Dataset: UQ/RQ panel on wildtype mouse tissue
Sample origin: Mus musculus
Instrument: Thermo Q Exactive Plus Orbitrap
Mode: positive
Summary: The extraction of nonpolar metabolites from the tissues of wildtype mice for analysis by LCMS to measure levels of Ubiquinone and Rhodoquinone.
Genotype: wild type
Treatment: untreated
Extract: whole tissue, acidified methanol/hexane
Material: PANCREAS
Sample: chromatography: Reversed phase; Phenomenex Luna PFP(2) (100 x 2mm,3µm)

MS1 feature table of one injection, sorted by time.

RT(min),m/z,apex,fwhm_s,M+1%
0.03,883.509,2.6e4,1,-
0.03,759.279,2.3e4,1,-
0.03,846.521,1.7e4,2,-
0.03,854.584,2.5e4,5,-
0.03,815.692,2.3e4,2,-
0.03,861.521,2.7e4,2,-
0.03,821.557,1.6e4,2,-
0.04,883.494,2.3e4,2,-
0.04,881.589,1.7e4,3,-
0.05,874.518,3.5e4,2,-
0.05,850.451,3.5e4,2,-
0.05,903.568,1.9e4,6,-
0.05,815.669,1.8e4,1,-
0.05,826.552,1.9e4,6,-
0.05,903.594,2.9e4,1,-
0.06,773.515,4.4e4,20,-
0.06,866.490,2.7e4,2,-
0.07,821.546,1.7e4,7,-
0.08,759.280,2.2e4,1,-
0.08,890.596,3.2e4,5,-
0.08,731.555,3.0e4,3,-
0.08,854.567,2.0e4,2,-
0.08,940.504,1.7e4,6,-
0.08,900.538,1.7e4,2,-
0.08,705.586,1.6e4,1,-
0.09,908.518,1.6e4,3,-
0.09,874.525,3.4e4,2,-
0.09,759.281,2.2e4,2,-
0.09,832.595,2.5e4,1,-
0.09,866.503,2.4e4,2,-
0.09,916.524,1.9e4,3,-
0.10,877.559,2.5e4,3,-
0.10,798.544,2.3e4,2,-
0.10,731.538,2.7e4,1,-
0.10,864.565,2.7e4,1,-
0.10,884.523,2.9e4,3,-
0.10,878.586,2.6e4,4,-
0.11,881.591,2.0e4,1,-
0.11,849.485,1.7e4,8,-
0.11,851.481,1.7e4,3,-
